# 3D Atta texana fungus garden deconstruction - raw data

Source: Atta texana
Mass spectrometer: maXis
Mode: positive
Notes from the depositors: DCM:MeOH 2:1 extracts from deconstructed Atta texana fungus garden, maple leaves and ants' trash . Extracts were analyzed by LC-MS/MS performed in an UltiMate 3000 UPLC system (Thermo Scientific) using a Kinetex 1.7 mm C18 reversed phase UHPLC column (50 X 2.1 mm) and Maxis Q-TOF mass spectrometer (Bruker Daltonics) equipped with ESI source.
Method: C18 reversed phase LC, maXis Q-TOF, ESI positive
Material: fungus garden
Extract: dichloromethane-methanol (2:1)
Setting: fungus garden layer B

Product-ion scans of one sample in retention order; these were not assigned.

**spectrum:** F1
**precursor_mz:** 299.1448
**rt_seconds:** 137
peak_mz & intensity \\
96.990 & 66 \\
99.042 & 74 \\
121.059 & 66 \\
123.082 & 104 \\
144.095 & 75 \\
154.087 & 70 \\
157.099 & 113 \\
165.050 & 69 \\
173.083 & 76 \\
191.104 & 117 \\
257.246 & 170 \\
281.132 & 241 \\
297.130 & 501 \\
299.143 & 999 \\
$$$$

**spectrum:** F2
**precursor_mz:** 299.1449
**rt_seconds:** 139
peak_mz & intensity \\
109.058 & 80 \\
151.035 & 78 \\
160.091 & 80 \\
167.070 & 87 \\
203.066 & 74 \\
203.103 & 76 \\
205.081 & 76 \\
208.103 & 83 \\
257.249 & 103 \\
279.115 & 132 \\
280.118 & 78 \\
281.144 & 230 \\
297.131 & 400 \\
299.143 & 999 \\
$$$$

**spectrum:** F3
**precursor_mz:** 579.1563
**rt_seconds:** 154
peak_mz & intensity \\
181.084 & 85 \\
213.117 & 111 \\
226.027 & 103 \\
281.133 & 101 \\
295.115 & 192 \\
297.124 & 253 \\
299.148 & 790 \\
300.150 & 221 \\
301.071 & 999 \\
301.199 & 85 \\
302.067 & 157 \\
305.127 & 80 \\
311.142 & 117 \\
323.107 & 79 \\
$$$$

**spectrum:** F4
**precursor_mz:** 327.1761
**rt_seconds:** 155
peak_mz & intensity \\
121.063 & 49 \\
136.073 & 205 \\
171.079 & 54 \\
173.088 & 62 \\
191.082 & 49 \\
205.121 & 44 \\
223.089 & 54 \\
229.080 & 48 \\
285.279 & 60 \\
307.155 & 48 \\
309.170 & 58 \\
325.122 & 72 \\
325.162 & 331 \\
327.176 & 999 \\
$$$$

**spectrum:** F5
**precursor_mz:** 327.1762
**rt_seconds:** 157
peak_mz & intensity \\
120.079 & 36 \\
136.074 & 166 \\
153.053 & 46 \\
161.089 & 41 \\
169.130 & 53 \\
175.072 & 39 \\
191.079 & 71 \\
203.111 & 42 \\
289.118 & 44 \\
307.150 & 50 \\
309.127 & 38 \\
325.125 & 54 \\
325.160 & 210 \\
327.175 & 999 \\
$$$$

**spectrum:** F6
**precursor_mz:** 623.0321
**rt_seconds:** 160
peak_mz & intensity \\
289.941 & 60 \\
331.952 & 120 \\
351.959 & 94 \\
393.968 & 235 \\
413.974 & 142 \\
415.971 & 135 \\
455.987 & 171 \\
457.982 & 63 \\
475.993 & 222 \\
477.989 & 365 \\
540.005 & 999 \\
541.007 & 107 \\
558.015 & 335 \\
623.031 & 994 \\
$$$$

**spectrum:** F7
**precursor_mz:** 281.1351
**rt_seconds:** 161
peak_mz & intensity \\
99.040 & 147 \\
105.067 & 134 \\
119.081 & 125 \\
120.079 & 999 \\
121.085 & 167 \\
124.080 & 167 \\
131.084 & 167 \\
161.096 & 180 \\
191.102 & 133 \\
193.059 & 157 \\
204.042 & 269 \\
218.123 & 125 \\
221.053 & 144 \\
281.135 & 519 \\
$$$$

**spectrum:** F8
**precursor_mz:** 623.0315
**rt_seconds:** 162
peak_mz & intensity \\
289.943 & 68 \\
331.952 & 103 \\
351.960 & 88 \\
393.970 & 211 \\
413.977 & 130 \\
415.972 & 143 \\
455.987 & 202 \\
457.982 & 56 \\
475.992 & 194 \\
477.989 & 349 \\
540.006 & 977 \\
541.008 & 113 \\
558.018 & 299 \\
623.032 & 999 \\
$$$$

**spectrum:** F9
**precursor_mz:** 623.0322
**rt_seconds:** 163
peak_mz & intensity \\
289.941 & 71 \\
331.953 & 116 \\
351.960 & 75 \\
393.970 & 221 \\
413.976 & 127 \\
415.973 & 138 \\
455.987 & 201 \\
457.981 & 61 \\
475.992 & 249 \\
477.989 & 393 \\
540.006 & 999 \\
541.007 & 117 \\
558.016 & 317 \\
623.032 & 950 \\
$$$$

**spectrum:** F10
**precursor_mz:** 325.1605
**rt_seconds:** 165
peak_mz & intensity \\
107.086 & 479 \\
125.056 & 516 \\
145.102 & 483 \\
147.110 & 483 \\
163.108 & 536 \\
166.083 & 495 \\
173.096 & 569 \\
187.113 & 487 \\
265.143 & 654 \\
289.139 & 625 \\
307.109 & 471 \\
307.147 & 507 \\
309.168 & 475 \\
323.143 & 999 \\
$$$$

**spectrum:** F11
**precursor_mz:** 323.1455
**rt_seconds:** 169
peak_mz & intensity \\
105.067 & 336 \\
123.077 & 374 \\
125.052 & 234 \\
133.101 & 242 \\
145.100 & 230 \\
147.112 & 268 \\
173.129 & 229 \\
188.105 & 223 \\
234.112 & 422 \\
277.144 & 218 \\
305.104 & 246 \\
306.167 & 492 \\
321.217 & 289 \\
323.142 & 999 \\
$$$$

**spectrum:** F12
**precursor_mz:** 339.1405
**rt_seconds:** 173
peak_mz & intensity \\
109.064 & 242 \\
133.101 & 228 \\
191.110 & 228 \\
201.123 & 447 \\
205.085 & 288 \\
229.118 & 498 \\
295.163 & 217 \\
305.148 & 423 \\
320.181 & 270 \\
321.141 & 217 \\
323.152 & 505 \\
337.126 & 307 \\
337.158 & 277 \\
339.145 & 999 \\
$$$$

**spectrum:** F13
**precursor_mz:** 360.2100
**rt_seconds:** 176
peak_mz & intensity \\
95.047 & 128 \\
138.088 & 155 \\
156.102 & 216 \\
165.087 & 118 \\
167.105 & 135 \\
183.112 & 234 \\
187.105 & 141 \\
189.086 & 137 \\
193.120 & 125 \\
201.120 & 999 \\
209.114 & 148 \\
229.114 & 151 \\
263.144 & 280 \\
305.174 & 121 \\
$$$$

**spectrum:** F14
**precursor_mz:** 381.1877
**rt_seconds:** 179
peak_mz & intensity \\
136.058 & 106 \\
136.079 & 123 \\
137.061 & 99 \\
187.109 & 79 \\
199.093 & 112 \\
207.066 & 88 \\
207.094 & 78 \\
255.177 & 83 \\
321.134 & 86 \\
321.165 & 102 \\
363.146 & 93 \\
365.200 & 280 \\
379.175 & 342 \\
381.191 & 999 \\
$$$$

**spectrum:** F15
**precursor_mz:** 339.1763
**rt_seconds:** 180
peak_mz & intensity \\
135.118 & 146 \\
137.094 & 220 \\
147.078 & 158 \\
157.101 & 242 \\
167.072 & 165 \\
171.116 & 178 \\
177.088 & 301 \\
229.154 & 141 \\
247.133 & 226 \\
321.165 & 146 \\
322.159 & 198 \\
337.125 & 338 \\
337.157 & 280 \\
339.175 & 999 \\
$$$$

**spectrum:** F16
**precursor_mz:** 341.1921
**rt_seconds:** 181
peak_mz & intensity \\
109.064 & 132 \\
121.062 & 91 \\
133.095 & 159 \\
149.095 & 114 \\
163.071 & 88 \\
195.102 & 106 \\
229.120 & 97 \\
287.160 & 90 \\
296.151 & 89 \\
321.175 & 90 \\
323.185 & 102 \\
339.143 & 303 \\
339.179 & 484 \\
341.191 & 999 \\
$$$$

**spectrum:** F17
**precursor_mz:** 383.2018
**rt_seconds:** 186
peak_mz & intensity \\
131.082 & 94 \\
163.070 & 90 \\
163.115 & 111 \\
165.089 & 84 \\
171.072 & 101 \\
187.109 & 97 \\
207.101 & 89 \\
209.077 & 105 \\
337.166 & 97 \\
363.174 & 103 \\
365.194 & 233 \\
381.151 & 194 \\
381.185 & 802 \\
383.202 & 999 \\
$$$$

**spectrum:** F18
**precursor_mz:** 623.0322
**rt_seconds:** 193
peak_mz & intensity \\
289.940 & 74 \\
331.951 & 128 \\
351.959 & 87 \\
393.970 & 218 \\
413.974 & 146 \\
415.972 & 135 \\
455.986 & 220 \\
457.982 & 70 \\
475.992 & 225 \\
477.988 & 399 \\
540.005 & 999 \\
541.007 & 116 \\
558.016 & 343 \\
623.031 & 887 \\
$$$$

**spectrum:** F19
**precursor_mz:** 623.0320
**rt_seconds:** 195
peak_mz & intensity \\
289.941 & 67 \\
331.952 & 121 \\
351.957 & 90 \\
393.970 & 245 \\
413.976 & 135 \\
415.972 & 130 \\
455.987 & 186 \\
457.982 & 61 \\
475.992 & 250 \\
477.989 & 363 \\
540.005 & 999 \\
541.008 & 120 \\
558.016 & 346 \\
623.031 & 884 \\
$$$$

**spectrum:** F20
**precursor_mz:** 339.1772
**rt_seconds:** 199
peak_mz & intensity \\
123.079 & 152 \\
149.062 & 142 \\
153.087 & 136 \\
157.100 & 164 \\
161.091 & 134 \\
165.088 & 144 \\
173.098 & 147 \\
175.110 & 178 \\
177.089 & 157 \\
185.094 & 164 \\
213.131 & 140 \\
321.169 & 157 \\
337.164 & 193 \\
339.174 & 999 \\
$$$$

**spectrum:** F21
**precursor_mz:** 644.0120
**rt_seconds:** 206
peak_mz & intensity \\
165.085 & 67 \\
223.127 & 82 \\
236.093 & 57 \\
291.190 & 279 \\
292.189 & 62 \\
313.193 & 184 \\
335.185 & 60 \\
353.187 & 999 \\
354.184 & 106 \\
355.171 & 67 \\
355.242 & 72 \\
407.203 & 57 \\
642.289 & 79 \\
644.008 & 82 \\
$$$$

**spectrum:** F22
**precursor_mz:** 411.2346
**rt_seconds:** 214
peak_mz & intensity \\
119.083 & 168 \\
133.091 & 126 \\
145.095 & 149 \\
157.097 & 211 \\
177.123 & 208 \\
191.099 & 150 \\
216.105 & 152 \\
229.128 & 246 \\
349.234 & 148 \\
351.246 & 281 \\
393.180 & 156 \\
393.213 & 143 \\
409.215 & 999 \\
411.234 & 559 \\
$$$$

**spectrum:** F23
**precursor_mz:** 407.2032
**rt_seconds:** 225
peak_mz & intensity \\
151.072 & 145 \\
159.112 & 159 \\
165.087 & 117 \\
181.120 & 137 \\
183.113 & 140 \\
191.066 & 133 \\
197.092 & 146 \\
197.132 & 121 \\
219.141 & 121 \\
251.130 & 123 \\
389.185 & 192 \\
405.185 & 189 \\
405.234 & 129 \\
407.199 & 999 \\
$$$$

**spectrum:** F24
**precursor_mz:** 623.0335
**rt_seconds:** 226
peak_mz & intensity \\
289.943 & 72 \\
331.952 & 127 \\
351.957 & 94 \\
393.969 & 243 \\
413.974 & 164 \\
415.971 & 136 \\
455.985 & 209 \\
457.983 & 55 \\
475.992 & 236 \\
477.987 & 383 \\
540.004 & 999 \\
541.008 & 128 \\
558.015 & 344 \\
623.030 & 899 \\
$$$$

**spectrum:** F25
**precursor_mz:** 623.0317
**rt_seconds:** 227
peak_mz & intensity \\
289.940 & 78 \\
331.951 & 113 \\
351.959 & 88 \\
393.969 & 208 \\
413.975 & 136 \\
415.970 & 136 \\
455.986 & 210 \\
457.984 & 70 \\
475.993 & 236 \\
477.988 & 390 \\
540.005 & 999 \\
541.006 & 125 \\
558.015 & 329 \\
623.031 & 931 \\
$$$$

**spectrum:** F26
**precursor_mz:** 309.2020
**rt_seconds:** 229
peak_mz & intensity \\
105.067 & 77 \\
111.104 & 58 \\
126.060 & 52 \\
147.115 & 109 \\
178.122 & 54 \\
187.108 & 57 \\
187.143 & 84 \\
189.158 & 55 \\
197.126 & 114 \\
241.049 & 53 \\
268.105 & 52 \\
277.125 & 52 \\
291.191 & 70 \\
309.202 & 999 \\
$$$$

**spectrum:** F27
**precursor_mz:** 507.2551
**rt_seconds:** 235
peak_mz & intensity \\
133.097 & 351 \\
135.113 & 167 \\
145.096 & 175 \\
147.079 & 168 \\
157.098 & 178 \\
165.089 & 195 \\
171.113 & 164 \\
183.113 & 190 \\
187.072 & 165 \\
205.119 & 168 \\
489.269 & 204 \\
505.204 & 165 \\
505.266 & 387 \\
507.252 & 999 \\
$$$$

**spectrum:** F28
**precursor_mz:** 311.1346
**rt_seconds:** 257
peak_mz & intensity \\
95.087 & 140 \\
98.974 & 82 \\
109.097 & 127 \\
119.083 & 80 \\
155.084 & 92 \\
167.057 & 170 \\
171.027 & 85 \\
185.068 & 999 \\
185.124 & 95 \\
187.114 & 104 \\
196.060 & 87 \\
213.064 & 566 \\
231.174 & 114 \\
309.206 & 170 \\
$$$$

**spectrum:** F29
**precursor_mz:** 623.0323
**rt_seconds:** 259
peak_mz & intensity \\
289.941 & 76 \\
331.952 & 126 \\
351.958 & 92 \\
393.970 & 238 \\
413.974 & 148 \\
415.972 & 142 \\
455.985 & 187 \\
457.982 & 62 \\
475.992 & 232 \\
477.988 & 387 \\
540.005 & 999 \\
541.008 & 114 \\
558.016 & 351 \\
623.032 & 988 \\
$$$$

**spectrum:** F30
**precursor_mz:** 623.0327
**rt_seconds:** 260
peak_mz & intensity \\
289.942 & 84 \\
331.953 & 110 \\
351.958 & 70 \\
393.970 & 224 \\
413.975 & 134 \\
415.973 & 125 \\
455.987 & 202 \\
457.983 & 67 \\
475.992 & 224 \\
477.988 & 358 \\
540.005 & 999 \\
541.009 & 112 \\
558.016 & 340 \\
623.031 & 989 \\
$$$$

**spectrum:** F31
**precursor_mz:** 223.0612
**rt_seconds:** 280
peak_mz & intensity \\
105.066 & 271 \\
109.063 & 290 \\
133.010 & 438 \\
134.066 & 295 \\
144.090 & 251 \\
149.022 & 287 \\
154.003 & 255 \\
169.033 & 410 \\
171.014 & 394 \\
176.139 & 334 \\
191.000 & 533 \\
192.011 & 279 \\
207.032 & 999 \\
209.009 & 868 \\
$$$$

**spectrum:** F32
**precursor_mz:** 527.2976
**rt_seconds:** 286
peak_mz & intensity \\
123.118 & 95 \\
173.135 & 94 \\
195.104 & 84 \\
276.167 & 123 \\
307.185 & 81 \\
368.140 & 80 \\
407.251 & 88 \\
437.239 & 90 \\
469.250 & 939 \\
470.257 & 349 \\
471.265 & 88 \\
525.290 & 160 \\
525.323 & 80 \\
527.293 & 999 \\
$$$$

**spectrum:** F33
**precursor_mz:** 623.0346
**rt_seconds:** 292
peak_mz & intensity \\
289.941 & 82 \\
331.952 & 129 \\
351.957 & 91 \\
393.968 & 238 \\
413.974 & 161 \\
415.970 & 142 \\
455.985 & 183 \\
457.983 & 63 \\
475.991 & 232 \\
477.987 & 372 \\
540.004 & 999 \\
541.008 & 127 \\
558.015 & 345 \\
623.030 & 921 \\
$$$$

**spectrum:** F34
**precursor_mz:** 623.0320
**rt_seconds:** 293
peak_mz & intensity \\
289.942 & 69 \\
331.953 & 114 \\
351.961 & 81 \\
353.955 & 62 \\
393.971 & 233 \\
413.976 & 134 \\
415.972 & 135 \\
455.987 & 201 \\
475.994 & 243 \\
477.991 & 414 \\
540.008 & 992 \\
541.010 & 115 \\
558.018 & 377 \\
623.034 & 999 \\
$$$$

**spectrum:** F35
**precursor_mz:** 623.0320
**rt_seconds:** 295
peak_mz & intensity \\
289.942 & 66 \\
331.952 & 117 \\
351.960 & 83 \\
393.970 & 221 \\
413.975 & 140 \\
415.971 & 157 \\
455.987 & 197 \\
457.981 & 72 \\
475.992 & 232 \\
477.988 & 389 \\
540.005 & 999 \\
541.008 & 110 \\
558.016 & 354 \\
623.031 & 956 \\
$$$$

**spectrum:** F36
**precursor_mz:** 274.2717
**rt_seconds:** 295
peak_mz & intensity \\
102.090 & 28 \\
106.084 & 50 \\
110.070 & 8 \\
212.235 & 22 \\
215.114 & 8 \\
230.247 & 20 \\
231.243 & 12 \\
256.262 & 189 \\
257.263 & 30 \\
258.263 & 8 \\
274.272 & 999 \\
$$$$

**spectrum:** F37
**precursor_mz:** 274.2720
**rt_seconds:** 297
peak_mz & intensity \\
105.071 & 34 \\
106.082 & 116 \\
109.097 & 34 \\
154.931 & 37 \\
193.067 & 34 \\
201.084 & 30 \\
209.155 & 30 \\
230.146 & 35 \\
230.244 & 30 \\
231.250 & 34 \\
238.134 & 33 \\
256.261 & 405 \\
272.231 & 32 \\
274.272 & 999 \\
$$$$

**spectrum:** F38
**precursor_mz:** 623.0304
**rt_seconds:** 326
peak_mz & intensity \\
289.942 & 69 \\
331.954 & 112 \\
351.958 & 81 \\
393.970 & 235 \\
413.975 & 152 \\
415.971 & 147 \\
455.987 & 209 \\
457.983 & 70 \\
475.993 & 226 \\
477.990 & 388 \\
540.006 & 962 \\
541.010 & 133 \\
558.017 & 341 \\
623.032 & 999 \\
$$$$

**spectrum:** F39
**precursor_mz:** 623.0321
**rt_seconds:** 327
peak_mz & intensity \\
289.940 & 66 \\
331.952 & 112 \\
351.958 & 96 \\
393.970 & 238 \\
413.976 & 130 \\
415.972 & 131 \\
455.985 & 185 \\
457.980 & 60 \\
475.993 & 220 \\
477.987 & 357 \\
540.004 & 999 \\
541.007 & 122 \\
558.015 & 317 \\
623.031 & 875 \\
$$$$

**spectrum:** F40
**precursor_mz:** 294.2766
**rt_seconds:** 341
peak_mz & intensity \\
95.080 & 231 \\
99.040 & 207 \\
100.069 & 294 \\
112.070 & 231 \\
115.039 & 228 \\
121.061 & 338 \\
127.074 & 207 \\
164.121 & 281 \\
165.053 & 233 \\
264.265 & 262 \\
269.010 & 218 \\
275.205 & 226 \\
283.032 & 317 \\
294.274 & 999 \\
$$$$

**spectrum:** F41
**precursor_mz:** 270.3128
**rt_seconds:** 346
peak_mz & intensity \\
97.065 & 34 \\
97.964 & 22 \\
106.064 & 19 \\
134.032 & 31 \\
146.116 & 21 \\
156.171 & 36 \\
158.188 & 365 \\
159.183 & 22 \\
185.046 & 24 \\
190.958 & 20 \\
191.018 & 22 \\
200.164 & 18 \\
220.091 & 19 \\
270.314 & 999 \\
$$$$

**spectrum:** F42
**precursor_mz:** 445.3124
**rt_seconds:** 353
peak_mz & intensity \\
105.064 & 122 \\
109.099 & 122 \\
122.065 & 90 \\
147.112 & 104 \\
153.090 & 106 \\
172.083 & 77 \\
174.131 & 70 \\
175.072 & 74 \\
175.143 & 86 \\
215.135 & 84 \\
230.204 & 81 \\
242.210 & 73 \\
324.282 & 112 \\
445.314 & 999 \\
$$$$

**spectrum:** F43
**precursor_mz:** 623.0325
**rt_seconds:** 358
peak_mz & intensity \\
289.942 & 75 \\
331.951 & 147 \\
351.959 & 107 \\
393.971 & 248 \\
413.975 & 150 \\
415.970 & 125 \\
455.986 & 207 \\
457.981 & 62 \\
475.993 & 256 \\
477.988 & 437 \\
540.005 & 981 \\
541.007 & 118 \\
558.016 & 353 \\
623.031 & 999 \\
$$$$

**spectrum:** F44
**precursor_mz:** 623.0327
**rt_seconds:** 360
peak_mz & intensity \\
289.943 & 72 \\
331.952 & 137 \\
351.960 & 74 \\
393.969 & 243 \\
413.975 & 148 \\
415.971 & 123 \\
455.986 & 204 \\
457.982 & 67 \\
475.993 & 206 \\
477.989 & 377 \\
540.007 & 999 \\
541.009 & 129 \\
558.017 & 364 \\
623.032 & 941 \\
$$$$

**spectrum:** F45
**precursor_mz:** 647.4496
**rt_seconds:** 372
peak_mz & intensity \\
161.128 & 111 \\
181.101 & 82 \\
207.097 & 999 \\
208.102 & 93 \\
287.152 & 86 \\
317.213 & 105 \\
335.219 & 155 \\
336.217 & 80 \\
339.187 & 160 \\
351.185 & 144 \\
351.288 & 108 \\
369.191 & 249 \\
473.251 & 82 \\
645.473 & 89 \\
$$$$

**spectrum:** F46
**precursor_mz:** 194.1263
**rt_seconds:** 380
peak_mz & intensity \\
105.063 & 82 \\
123.043 & 112 \\
123.112 & 75 \\
135.039 & 134 \\
136.045 & 97 \\
137.059 & 206 \\
137.091 & 181 \\
138.069 & 95 \\
151.073 & 999 \\
152.078 & 254 \\
161.094 & 88 \\
178.099 & 114 \\
179.103 & 570 \\
180.110 & 134 \\
$$$$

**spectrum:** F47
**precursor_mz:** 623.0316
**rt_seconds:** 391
peak_mz & intensity \\
289.943 & 68 \\
331.954 & 117 \\
351.959 & 81 \\
393.969 & 243 \\
413.976 & 175 \\
415.972 & 128 \\
455.987 & 235 \\
457.983 & 82 \\
475.992 & 252 \\
477.989 & 400 \\
540.006 & 999 \\
541.008 & 122 \\
558.016 & 349 \\
623.032 & 923 \\
$$$$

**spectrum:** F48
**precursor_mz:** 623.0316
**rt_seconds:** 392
peak_mz & intensity \\
289.940 & 65 \\
331.951 & 113 \\
351.958 & 83 \\
393.968 & 215 \\
413.975 & 153 \\
415.973 & 141 \\
455.985 & 196 \\
457.982 & 75 \\
475.991 & 220 \\
477.987 & 406 \\
540.004 & 999 \\
541.008 & 125 \\
558.016 & 365 \\
623.031 & 958 \\
$$$$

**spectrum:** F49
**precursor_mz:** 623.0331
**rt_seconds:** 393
peak_mz & intensity \\
289.941 & 68 \\
331.951 & 130 \\
351.958 & 101 \\
393.968 & 231 \\
413.977 & 143 \\
415.970 & 147 \\
455.986 & 213 \\
457.983 & 71 \\
475.991 & 237 \\
477.987 & 395 \\
540.004 & 999 \\
541.008 & 122 \\
558.015 & 357 \\
623.030 & 886 \\
$$$$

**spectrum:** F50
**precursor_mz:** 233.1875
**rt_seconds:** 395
peak_mz & intensity \\
110.069 & 93 \\
133.061 & 87 \\
133.097 & 36 \\
147.115 & 56 \\
160.078 & 38 \\
161.089 & 117 \\
161.131 & 47 \\
201.124 & 93 \\
202.130 & 52 \\
203.138 & 54 \\
217.156 & 821 \\
218.159 & 231 \\
233.188 & 999 \\
$$$$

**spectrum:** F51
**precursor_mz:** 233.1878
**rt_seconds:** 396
peak_mz & intensity \\
110.070 & 77 \\
119.083 & 64 \\
133.065 & 159 \\
134.069 & 70 \\
147.113 & 61 \\
159.110 & 45 \\
161.094 & 162 \\
161.133 & 50 \\
173.079 & 58 \\
189.166 & 46 \\
202.132 & 103 \\
217.157 & 999 \\
218.160 & 120 \\
233.189 & 763 \\
$$$$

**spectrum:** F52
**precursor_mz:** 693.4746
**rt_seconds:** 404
peak_mz & intensity \\
109.101 & 77 \\
118.083 & 71 \\
121.093 & 77 \\
134.102 & 75 \\
137.130 & 68 \\
184.084 & 85 \\
191.101 & 96 \\
203.101 & 71 \\
231.175 & 102 \\
237.157 & 81 \\
239.240 & 85 \\
347.229 & 91 \\
595.480 & 111 \\
693.476 & 999 \\
$$$$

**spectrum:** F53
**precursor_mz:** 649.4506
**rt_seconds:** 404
peak_mz & intensity \\
147.077 & 149 \\
155.085 & 82 \\
159.098 & 75 \\
177.127 & 80 \\
184.068 & 94 \\
246.152 & 79 \\
308.180 & 74 \\
332.186 & 109 \\
438.755 & 87 \\
467.372 & 140 \\
549.218 & 87 \\
549.490 & 102 \\
575.184 & 75 \\
649.451 & 999 \\
$$$$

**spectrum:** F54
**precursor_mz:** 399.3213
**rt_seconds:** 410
peak_mz & intensity \\
131.083 & 358 \\
135.079 & 306 \\
135.114 & 999 \\
147.114 & 549 \\
165.083 & 438 \\
174.129 & 342 \\
177.160 & 430 \\
180.140 & 314 \\
191.175 & 394 \\
207.143 & 358 \\
227.173 & 310 \\
252.004 & 382 \\
309.952 & 310 \\
397.232 & 342 \\
$$$$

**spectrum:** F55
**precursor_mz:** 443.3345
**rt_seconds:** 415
peak_mz & intensity \\
95.084 & 81 \\
105.069 & 74 \\
107.085 & 122 \\
133.099 & 107 \\
135.110 & 103 \\
137.128 & 62 \\
139.109 & 70 \\
143.082 & 66 \\
149.132 & 69 \\
161.132 & 129 \\
189.156 & 65 \\
201.163 & 81 \\
261.141 & 72 \\
443.332 & 999 \\
$$$$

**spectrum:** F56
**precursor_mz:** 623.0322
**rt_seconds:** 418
peak_mz & intensity \\
289.944 & 70 \\
331.953 & 112 \\
351.960 & 95 \\
393.969 & 238 \\
413.974 & 159 \\
415.973 & 140 \\
455.986 & 195 \\
475.993 & 246 \\
477.989 & 381 \\
540.006 & 999 \\
541.008 & 113 \\
558.016 & 309 \\
607.254 & 130 \\
623.032 & 904 \\
$$$$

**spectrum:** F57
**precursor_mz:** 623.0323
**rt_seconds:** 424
peak_mz & intensity \\
289.939 & 62 \\
331.950 & 93 \\
351.957 & 77 \\
393.969 & 219 \\
413.976 & 140 \\
415.970 & 139 \\
455.986 & 181 \\
457.980 & 64 \\
475.993 & 221 \\
477.988 & 444 \\
540.005 & 961 \\
541.005 & 113 \\
558.014 & 330 \\
623.031 & 999 \\
$$$$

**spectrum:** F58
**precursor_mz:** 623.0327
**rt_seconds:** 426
peak_mz & intensity \\
287.947 & 67 \\
289.943 & 68 \\
331.953 & 119 \\
351.959 & 110 \\
393.970 & 262 \\
413.978 & 132 \\
415.971 & 155 \\
455.988 & 197 \\
475.994 & 248 \\
477.991 & 413 \\
540.008 & 996 \\
541.011 & 104 \\
558.017 & 283 \\
623.034 & 999 \\
$$$$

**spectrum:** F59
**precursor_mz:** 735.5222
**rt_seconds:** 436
peak_mz & intensity \\
118.088 & 35 \\
149.127 & 47 \\
167.107 & 36 \\
169.096 & 33 \\
184.072 & 175 \\
316.126 & 32 \\
358.362 & 32 \\
409.090 & 41 \\
533.234 & 33 \\
559.321 & 31 \\
622.040 & 33 \\
732.494 & 33 \\
733.443 & 32 \\
735.524 & 999 \\
$$$$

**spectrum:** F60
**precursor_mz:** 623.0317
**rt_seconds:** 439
peak_mz & intensity \\
393.970 & 204 \\
455.987 & 199 \\
466.234 & 197 \\
475.992 & 207 \\
477.987 & 378 \\
493.258 & 155 \\
521.254 & 228 \\
538.256 & 716 \\
539.257 & 185 \\
540.005 & 997 \\
558.016 & 292 \\
565.243 & 594 \\
566.248 & 303 \\
623.032 & 999 \\
$$$$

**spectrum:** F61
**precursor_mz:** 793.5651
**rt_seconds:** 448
peak_mz & intensity \\
109.102 & 17 \\
121.099 & 25 \\
153.090 & 18 \\
184.070 & 18 \\
184.113 & 17 \\
201.122 & 17 \\
202.174 & 16 \\
239.244 & 19 \\
307.163 & 16 \\
313.272 & 72 \\
337.210 & 26 \\
481.277 & 21 \\
791.466 & 20 \\
793.564 & 999 \\
$$$$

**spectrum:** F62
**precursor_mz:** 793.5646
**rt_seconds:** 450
peak_mz & intensity \\
119.084 & 23 \\
176.986 & 22 \\
184.069 & 54 \\
221.163 & 28 \\
239.238 & 23 \\
265.184 & 23 \\
313.274 & 46 \\
344.189 & 23 \\
377.240 & 23 \\
423.201 & 24 \\
467.323 & 27 \\
469.331 & 24 \\
504.341 & 29 \\
793.564 & 999 \\
$$$$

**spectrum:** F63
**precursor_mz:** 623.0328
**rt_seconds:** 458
peak_mz & intensity \\
289.942 & 95 \\
331.951 & 128 \\
351.959 & 101 \\
393.970 & 238 \\
413.977 & 159 \\
415.969 & 132 \\
455.986 & 193 \\
457.981 & 63 \\
475.992 & 201 \\
477.989 & 418 \\
540.007 & 999 \\
541.010 & 107 \\
558.015 & 330 \\
623.033 & 879 \\
$$$$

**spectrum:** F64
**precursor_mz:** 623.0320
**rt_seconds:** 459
peak_mz & intensity \\
289.943 & 74 \\
331.953 & 126 \\
351.959 & 103 \\
393.969 & 223 \\
413.975 & 180 \\
415.970 & 117 \\
455.987 & 155 \\
457.981 & 69 \\
475.993 & 223 \\
477.990 & 327 \\
540.006 & 999 \\
541.008 & 114 \\
558.015 & 319 \\
623.032 & 883 \\
$$$$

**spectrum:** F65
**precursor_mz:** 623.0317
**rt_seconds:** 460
peak_mz & intensity \\
289.941 & 52 \\
331.954 & 116 \\
351.956 & 71 \\
393.969 & 185 \\
413.977 & 123 \\
415.971 & 124 \\
455.987 & 185 \\
457.981 & 60 \\
475.991 & 220 \\
477.988 & 344 \\
540.006 & 977 \\
541.009 & 127 \\
558.016 & 374 \\
623.031 & 999 \\
$$$$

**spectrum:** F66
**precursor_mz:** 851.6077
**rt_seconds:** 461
peak_mz & intensity \\
109.062 & 13 \\
115.107 & 20 \\
161.065 & 12 \\
283.016 & 52 \\
333.210 & 13 \\
342.300 & 12 \\
389.183 & 14 \\
573.482 & 21 \\
575.496 & 12 \\
593.266 & 14 \\
849.479 & 17 \\
849.522 & 21 \\
849.613 & 19 \\
851.608 & 999 \\
$$$$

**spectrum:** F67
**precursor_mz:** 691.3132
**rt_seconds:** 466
peak_mz & intensity \\
461.230 & 29 \\
503.238 & 30 \\
506.220 & 22 \\
533.249 & 29 \\
564.227 & 21 \\
592.276 & 21 \\
593.271 & 127 \\
594.276 & 58 \\
595.478 & 27 \\
631.293 & 155 \\
632.291 & 89 \\
689.294 & 20 \\
689.437 & 25 \\
691.311 & 999 \\
$$$$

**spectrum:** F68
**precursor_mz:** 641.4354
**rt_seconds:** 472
peak_mz & intensity \\
466.234 & 56 \\
508.284 & 62 \\
535.267 & 116 \\
536.270 & 89 \\
552.272 & 239 \\
553.275 & 146 \\
579.260 & 177 \\
580.265 & 116 \\
607.258 & 76 \\
608.253 & 57 \\
621.269 & 238 \\
622.272 & 75 \\
639.282 & 999 \\
641.430 & 66 \\
$$$$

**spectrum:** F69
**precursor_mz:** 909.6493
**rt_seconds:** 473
peak_mz & intensity \\
101.079 & 9 \\
126.100 & 8 \\
163.069 & 9 \\
173.149 & 9 \\
355.067 & 11 \\
362.215 & 11 \\
433.239 & 11 \\
435.217 & 10 \\
439.362 & 9 \\
481.365 & 10 \\
553.349 & 12 \\
781.586 & 8 \\
907.516 & 9 \\
909.654 & 999 \\
$$$$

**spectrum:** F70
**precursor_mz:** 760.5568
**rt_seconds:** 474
peak_mz & intensity \\
126.088 & 97 \\
138.089 & 397 \\
156.100 & 119 \\
184.071 & 999 \\
257.224 & 173 \\
261.220 & 109 \\
272.257 & 334 \\
273.221 & 123 \\
274.252 & 157 \\
275.237 & 154 \\
278.246 & 91 \\
290.246 & 204 \\
292.260 & 115 \\
308.257 & 158 \\
$$$$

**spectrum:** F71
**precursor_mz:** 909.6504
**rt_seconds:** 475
peak_mz & intensity \\
161.093 & 16 \\
221.082 & 14 \\
226.163 & 15 \\
239.094 & 16 \\
245.123 & 16 \\
246.154 & 14 \\
249.177 & 14 \\
265.166 & 13 \\
283.074 & 14 \\
359.031 & 43 \\
465.319 & 14 \\
568.262 & 14 \\
581.169 & 14 \\
909.649 & 999 \\
$$$$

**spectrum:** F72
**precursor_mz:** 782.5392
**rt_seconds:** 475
peak_mz & intensity \\
184.071 & 999 \\
201.033 & 160 \\
202.039 & 60 \\
203.051 & 100 \\
312.115 & 51 \\
320.253 & 86 \\
390.298 & 60 \\
404.315 & 106 \\
554.328 & 78 \\
582.360 & 48 \\
583.372 & 92 \\
612.366 & 66 \\
764.530 & 42 \\
782.541 & 183 \\
$$$$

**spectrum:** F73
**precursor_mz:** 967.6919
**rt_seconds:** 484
peak_mz & intensity \\
169.050 & 20 \\
173.152 & 27 \\
225.042 & 30 \\
227.037 & 19 \\
239.093 & 66 \\
241.096 & 31 \\
299.063 & 92 \\
300.060 & 30 \\
355.070 & 27 \\
356.072 & 30 \\
359.026 & 32 \\
360.031 & 31 \\
361.020 & 19 \\
967.693 & 999 \\
$$$$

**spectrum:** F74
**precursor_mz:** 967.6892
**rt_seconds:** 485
peak_mz & intensity \\
167.053 & 30 \\
219.172 & 30 \\
237.109 & 39 \\
239.097 & 35 \\
259.167 & 39 \\
293.172 & 21 \\
299.060 & 59 \\
355.071 & 20 \\
356.071 & 29 \\
359.021 & 29 \\
360.029 & 29 \\
671.418 & 41 \\
672.416 & 25 \\
967.690 & 999 \\
$$$$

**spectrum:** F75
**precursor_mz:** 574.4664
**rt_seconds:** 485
peak_mz & intensity \\
135.115 & 109 \\
136.073 & 560 \\
137.058 & 431 \\
142.084 & 344 \\
154.083 & 910 \\
155.068 & 160 \\
155.086 & 192 \\
172.096 & 999 \\
190.105 & 582 \\
535.338 & 394 \\
538.444 & 542 \\
539.456 & 179 \\
556.454 & 937 \\
557.457 & 272 \\
$$$$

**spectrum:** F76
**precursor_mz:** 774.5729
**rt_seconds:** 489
peak_mz & intensity \\
95.083 & 156 \\
126.090 & 150 \\
132.097 & 100 \\
138.087 & 331 \\
184.071 & 999 \\
245.226 & 106 \\
268.261 & 133 \\
273.223 & 128 \\
274.247 & 211 \\
275.239 & 132 \\
286.273 & 174 \\
290.256 & 120 \\
292.263 & 140 \\
308.257 & 137 \\
$$$$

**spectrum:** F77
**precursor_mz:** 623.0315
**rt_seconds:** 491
peak_mz & intensity \\
289.942 & 68 \\
331.952 & 142 \\
351.958 & 79 \\
393.971 & 245 \\
413.976 & 190 \\
415.973 & 140 \\
455.987 & 162 \\
457.984 & 58 \\
475.994 & 225 \\
477.988 & 367 \\
540.006 & 912 \\
541.010 & 118 \\
558.017 & 282 \\
623.032 & 999 \\
$$$$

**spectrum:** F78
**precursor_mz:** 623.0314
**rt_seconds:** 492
peak_mz & intensity \\
289.943 & 93 \\
331.952 & 128 \\
353.954 & 68 \\
393.969 & 248 \\
413.975 & 153 \\
415.970 & 153 \\
455.986 & 183 \\
457.983 & 66 \\
475.993 & 208 \\
477.987 & 407 \\
540.006 & 999 \\
541.007 & 121 \\
558.016 & 286 \\
623.033 & 958 \\
$$$$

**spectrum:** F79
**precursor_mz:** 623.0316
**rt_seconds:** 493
peak_mz & intensity \\
289.943 & 82 \\
331.953 & 103 \\
351.958 & 71 \\
393.969 & 230 \\
413.975 & 150 \\
415.971 & 137 \\
455.987 & 196 \\
457.981 & 70 \\
475.993 & 231 \\
477.989 & 414 \\
540.005 & 999 \\
541.008 & 122 \\
558.014 & 331 \\
623.031 & 899 \\
$$$$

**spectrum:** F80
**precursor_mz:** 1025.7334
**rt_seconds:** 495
peak_mz & intensity \\
173.154 & 28 \\
225.043 & 17 \\
233.171 & 17 \\
239.094 & 32 \\
295.097 & 24 \\
299.060 & 50 \\
355.068 & 48 \\
359.030 & 17 \\
415.035 & 23 \\
429.091 & 18 \\
503.107 & 19 \\
522.368 & 34 \\
527.392 & 20 \\
1025.743 & 999 \\
$$$$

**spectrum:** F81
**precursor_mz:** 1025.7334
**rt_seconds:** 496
peak_mz & intensity \\
173.150 & 46 \\
174.154 & 14 \\
225.041 & 12 \\
239.091 & 25 \\
241.090 & 12 \\
299.057 & 38 \\
355.069 & 29 \\
359.026 & 18 \\
429.090 & 23 \\
431.083 & 11 \\
439.353 & 12 \\
521.359 & 20 \\
1021.772 & 17 \\
1025.735 & 999 \\
$$$$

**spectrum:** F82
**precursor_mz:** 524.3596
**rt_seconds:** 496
peak_mz & intensity \\
118.093 & 47 \\
140.067 & 65 \\
173.148 & 127 \\
240.119 & 67 \\
245.113 & 49 \\
427.309 & 76 \\
429.301 & 52 \\
461.336 & 129 \\
462.354 & 77 \\
463.349 & 48 \\
521.359 & 999 \\
522.362 & 587 \\
522.597 & 168 \\
524.360 & 766 \\
$$$$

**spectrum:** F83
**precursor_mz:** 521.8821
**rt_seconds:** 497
peak_mz & intensity \\
97.058 & 147 \\
115.108 & 158 \\
173.152 & 594 \\
210.043 & 141 \\
231.197 & 147 \\
258.170 & 134 \\
287.201 & 156 \\
369.262 & 219 \\
427.302 & 142 \\
439.364 & 273 \\
461.340 & 999 \\
462.341 & 427 \\
519.372 & 206 \\
520.360 & 139 \\
$$$$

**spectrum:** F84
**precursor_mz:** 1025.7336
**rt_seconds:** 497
peak_mz & intensity \\
173.153 & 38 \\
225.042 & 20 \\
231.194 & 20 \\
239.093 & 36 \\
240.094 & 22 \\
299.060 & 39 \\
300.057 & 21 \\
355.069 & 25 \\
356.054 & 16 \\
357.062 & 18 \\
429.087 & 20 \\
455.216 & 24 \\
503.112 & 24 \\
1025.735 & 999 \\
$$$$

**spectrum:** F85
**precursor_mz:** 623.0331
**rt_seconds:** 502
peak_mz & intensity \\
331.954 & 83 \\
351.957 & 103 \\
393.971 & 210 \\
413.977 & 137 \\
415.971 & 154 \\
455.986 & 153 \\
475.993 & 216 \\
477.989 & 387 \\
540.006 & 999 \\
541.007 & 108 \\
558.017 & 295 \\
561.283 & 146 \\
621.307 & 481 \\
623.032 & 967 \\
$$$$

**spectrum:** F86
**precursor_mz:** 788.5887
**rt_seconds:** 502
peak_mz & intensity \\
126.088 & 178 \\
138.088 & 594 \\
184.071 & 999 \\
257.224 & 264 \\
273.219 & 240 \\
274.251 & 310 \\
275.234 & 349 \\
278.247 & 170 \\
282.277 & 156 \\
290.247 & 442 \\
292.260 & 162 \\
300.288 & 662 \\
308.256 & 314 \\
608.519 & 153 \\
$$$$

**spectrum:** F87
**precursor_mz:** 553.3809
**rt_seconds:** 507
peak_mz & intensity \\
115.109 & 32 \\
117.088 & 25 \\
173.151 & 132 \\
222.114 & 25 \\
231.190 & 52 \\
311.217 & 34 \\
371.238 & 25 \\
427.308 & 33 \\
429.278 & 33 \\
505.331 & 33 \\
550.631 & 513 \\
551.476 & 27 \\
551.630 & 307 \\
553.381 & 999 \\
$$$$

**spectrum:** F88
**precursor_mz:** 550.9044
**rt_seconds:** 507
peak_mz & intensity \\
115.110 & 310 \\
117.088 & 173 \\
121.097 & 136 \\
173.152 & 999 \\
174.158 & 125 \\
175.135 & 123 \\
231.197 & 156 \\
255.152 & 125 \\
263.178 & 174 \\
311.220 & 220 \\
369.265 & 217 \\
371.241 & 196 \\
429.281 & 297 \\
489.306 & 179 \\
$$$$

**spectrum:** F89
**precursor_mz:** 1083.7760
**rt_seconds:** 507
peak_mz & intensity \\
115.107 & 15 \\
117.088 & 25 \\
173.151 & 71 \\
174.155 & 34 \\
175.138 & 11 \\
231.193 & 22 \\
259.164 & 11 \\
289.236 & 16 \\
362.198 & 12 \\
427.350 & 20 \\
428.358 & 16 \\
622.031 & 51 \\
658.436 & 11 \\
1083.778 & 999 \\
$$$$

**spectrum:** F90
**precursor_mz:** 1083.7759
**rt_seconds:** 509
peak_mz & intensity \\
115.109 & 64 \\
117.090 & 15 \\
118.089 & 15 \\
121.097 & 17 \\
173.151 & 49 \\
174.152 & 19 \\
175.129 & 34 \\
223.167 & 18 \\
259.170 & 17 \\
318.187 & 15 \\
397.343 & 16 \\
427.347 & 20 \\
581.246 & 19 \\
1083.776 & 999 \\
$$$$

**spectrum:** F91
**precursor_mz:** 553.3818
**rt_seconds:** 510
peak_mz & intensity \\
173.149 & 89 \\
179.114 & 105 \\
217.187 & 83 \\
225.121 & 310 \\
243.132 & 101 \\
253.215 & 175 \\
337.244 & 152 \\
338.246 & 91 \\
355.259 & 190 \\
467.388 & 73 \\
550.625 & 999 \\
551.436 & 200 \\
551.630 & 657 \\
553.387 & 425 \\
$$$$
